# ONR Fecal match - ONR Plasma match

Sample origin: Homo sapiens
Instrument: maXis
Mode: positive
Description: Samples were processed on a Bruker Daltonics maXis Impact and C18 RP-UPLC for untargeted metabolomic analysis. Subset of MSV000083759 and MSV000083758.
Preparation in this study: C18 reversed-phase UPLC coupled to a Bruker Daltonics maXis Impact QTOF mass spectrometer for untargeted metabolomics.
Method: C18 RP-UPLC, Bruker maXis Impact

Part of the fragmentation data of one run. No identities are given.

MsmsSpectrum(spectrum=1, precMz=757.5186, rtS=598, peakList=[(175.132,1),(184.890,1),(188.993,1),(197.077,1),(284.815,1),(447.292,1),(563.377,1),(621.415,1),(755.457,1),(757.519,100)])

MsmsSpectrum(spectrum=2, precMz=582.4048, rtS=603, peakList=[(107.084,4),(149.130,2),(177.093,2),(579.422,4),(579.664,9),(580.608,5),(582.402,100)])

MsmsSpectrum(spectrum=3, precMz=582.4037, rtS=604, peakList=[(123.044,2),(184.890,3),(242.845,2),(267.124,3),(279.157,4),(284.812,2),(295.153,3),(353.200,2),(558.018,4),(579.354,3),(579.424,5),(579.659,8),(580.597,2),(580.665,4),(582.404,100)])

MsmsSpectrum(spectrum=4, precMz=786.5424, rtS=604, peakList=[(211.094,3),(295.112,3),(783.511,3),(786.541,100)])

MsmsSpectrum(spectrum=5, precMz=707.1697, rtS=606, peakList=[(223.066,3),(224.064,1),(227.040,1),(281.049,1),(282.058,1),(285.010,1),(287.016,1),(299.062,2),(301.066,1),(341.014,1),(343.013,2),(355.072,3),(356.073,4),(357.069,4),(358.069,1),(359.028,2),(359.067,1),(360.023,1),(361.020,1),(371.103,1),(373.096,1),(374.099,1),(429.090,1),(433.083,1),(704.491,2),(705.448,2),(705.488,3),(707.170,100)])

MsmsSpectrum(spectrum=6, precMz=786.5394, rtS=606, peakList=[(137.056,1),(184.889,1),(267.122,1),(284.816,1),(443.308,1),(783.533,1),(786.541,100)])

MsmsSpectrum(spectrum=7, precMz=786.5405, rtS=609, peakList=[(157.107,1),(505.332,1),(783.525,1),(786.541,100)])

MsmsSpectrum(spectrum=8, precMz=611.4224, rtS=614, peakList=[(107.967,4),(137.053,3),(184.893,4),(237.145,3),(283.268,5),(284.270,3),(284.810,4),(608.408,5),(609.455,10),(611.427,100)])

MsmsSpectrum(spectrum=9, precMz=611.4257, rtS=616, peakList=[(139.073,2),(181.087,2),(184.888,2),(302.807,2),(316.201,3),(415.324,2),(609.369,3),(609.452,3),(611.423,100)])

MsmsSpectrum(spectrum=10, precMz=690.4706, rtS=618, peakList=[(147.119,2),(163.075,2),(190.904,4),(237.112,2),(284.815,2),(321.258,2),(552.525,2),(687.453,4),(690.472,100)])

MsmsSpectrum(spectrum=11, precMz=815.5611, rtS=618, peakList=[(197.076,1),(223.093,1),(255.128,1),(284.814,2),(815.561,100)])

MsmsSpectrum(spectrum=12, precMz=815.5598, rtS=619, peakList=[(173.077,1),(233.175,1),(621.416,1),(763.860,1),(813.552,1),(815.561,100)])

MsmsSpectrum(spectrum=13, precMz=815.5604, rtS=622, peakList=[(175.131,1),(186.123,1),(389.252,1),(447.294,1),(505.336,1),(813.605,1),(815.560,100)])

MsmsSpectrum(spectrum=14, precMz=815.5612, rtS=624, peakList=[(117.090,1),(197.077,1),(447.293,1),(719.523,1),(815.562,100)])

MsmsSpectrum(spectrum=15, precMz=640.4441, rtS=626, peakList=[(80.948,5),(162.906,4),(265.105,4),(283.260,16),(284.808,4),(311.295,9),(323.154,4),(411.371,6),(637.375,6),(638.526,4),(638.614,8),(638.754,5),(640.444,100)])

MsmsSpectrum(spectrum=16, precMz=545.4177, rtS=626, peakList=[(261.145,100),(262.154,21),(269.144,11),(298.352,11),(543.429,11),(545.412,80)])

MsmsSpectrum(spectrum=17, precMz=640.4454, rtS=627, peakList=[(211.094,2),(283.264,13),(285.815,2),(311.298,6),(411.362,4),(473.356,3),(637.445,2),(638.611,4),(640.445,100)])

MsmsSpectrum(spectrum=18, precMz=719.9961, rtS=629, peakList=[(190.905,3),(191.104,3),(203.028,3),(284.297,4),(329.161,3),(538.516,20),(539.530,6),(556.523,3),(698.471,3),(717.498,9),(718.493,9),(719.993,100)])

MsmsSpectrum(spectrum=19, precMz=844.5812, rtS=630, peakList=[(163.073,2),(447.291,2),(841.527,2),(844.581,100)])

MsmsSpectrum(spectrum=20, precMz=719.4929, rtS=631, peakList=[(181.084,2),(184.890,2),(195.102,1),(237.103,1),(284.296,2),(293.140,2),(325.164,2),(359.209,1),(538.519,5),(539.521,2),(556.531,3),(640.974,2),(716.472,2),(717.500,6),(719.493,100)])

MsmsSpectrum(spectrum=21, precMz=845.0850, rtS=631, peakList=[(107.966,1),(175.130,1),(242.845,1),(284.816,2),(342.776,2),(447.293,2),(505.328,2),(842.058,1),(843.573,5),(845.084,100)])

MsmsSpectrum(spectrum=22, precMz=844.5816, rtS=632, peakList=[(157.123,1),(447.283,1),(505.333,1),(563.392,1),(622.425,1),(844.582,100)])

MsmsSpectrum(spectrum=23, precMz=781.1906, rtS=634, peakList=[(223.062,3),(224.064,1),(225.054,1),(281.050,2),(282.054,2),(285.008,2),(286.016,1),(287.010,2),(297.082,1),(299.058,3),(300.061,1),(301.058,3),(355.069,6),(356.070,5),(357.069,6),(358.078,1),(359.032,3),(359.067,2),(360.034,1),(361.028,2),(371.102,3),(372.102,1),(373.098,2),(374.091,1),(429.087,2),(431.086,1),(432.087,1),(781.188,100)])

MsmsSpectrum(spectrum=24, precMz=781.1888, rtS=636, peakList=[(73.048,2),(123.041,2),(142.939,1),(223.065,5),(224.060,2),(264.842,2),(281.054,2),(284.810,1),(286.015,2),(287.005,1),(297.083,1),(299.060,4),(301.064,2),(341.026,1),(355.069,8),(356.072,6),(357.070,5),(358.065,3),(359.028,2),(360.030,2),(361.022,3),(371.100,3),(372.100,3),(374.103,2),(429.094,2),(431.085,3),(779.522,2),(781.189,100)])

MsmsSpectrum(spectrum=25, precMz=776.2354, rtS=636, peakList=[(123.042,8),(164.919,8),(167.056,19),(223.064,25),(224.063,11),(225.057,8),(267.004,11),(281.050,21),(285.008,18),(297.084,13),(299.063,41),(300.058,8),(301.057,8),(341.014,22),(355.069,100),(356.073,40),(357.066,30),(359.030,53),(360.034,12),(371.103,41),(372.097,13),(373.096,14),(375.109,8),(429.091,44),(430.086,13),(431.093,9),(445.124,9),(503.112,9)])

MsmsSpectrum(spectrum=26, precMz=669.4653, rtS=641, peakList=[(179.105,3),(193.084,3),(197.078,4),(284.812,5),(311.295,7),(312.296,4),(387.249,3),(667.392,4),(667.546,3),(669.467,100)])

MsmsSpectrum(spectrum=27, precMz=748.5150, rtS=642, peakList=[(157.121,3),(175.150,2),(284.818,2),(744.843,6),(745.175,10),(745.516,9),(745.841,2),(746.186,4),(746.510,3),(748.514,100)])

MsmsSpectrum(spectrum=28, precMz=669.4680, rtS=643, peakList=[(123.042,4),(199.150,2),(255.124,3),(267.122,3),(284.814,7),(311.146,3),(311.295,6),(667.465,2),(669.467,100)])

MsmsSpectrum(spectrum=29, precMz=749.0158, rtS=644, peakList=[(123.081,2),(164.924,2),(197.077,3),(209.078,2),(267.122,2),(337.161,2),(745.182,3),(745.512,6),(745.838,5),(746.505,2),(749.015,100)])

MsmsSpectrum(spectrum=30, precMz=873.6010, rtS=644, peakList=[(233.171,2),(343.168,1),(871.862,1),(873.603,100)])
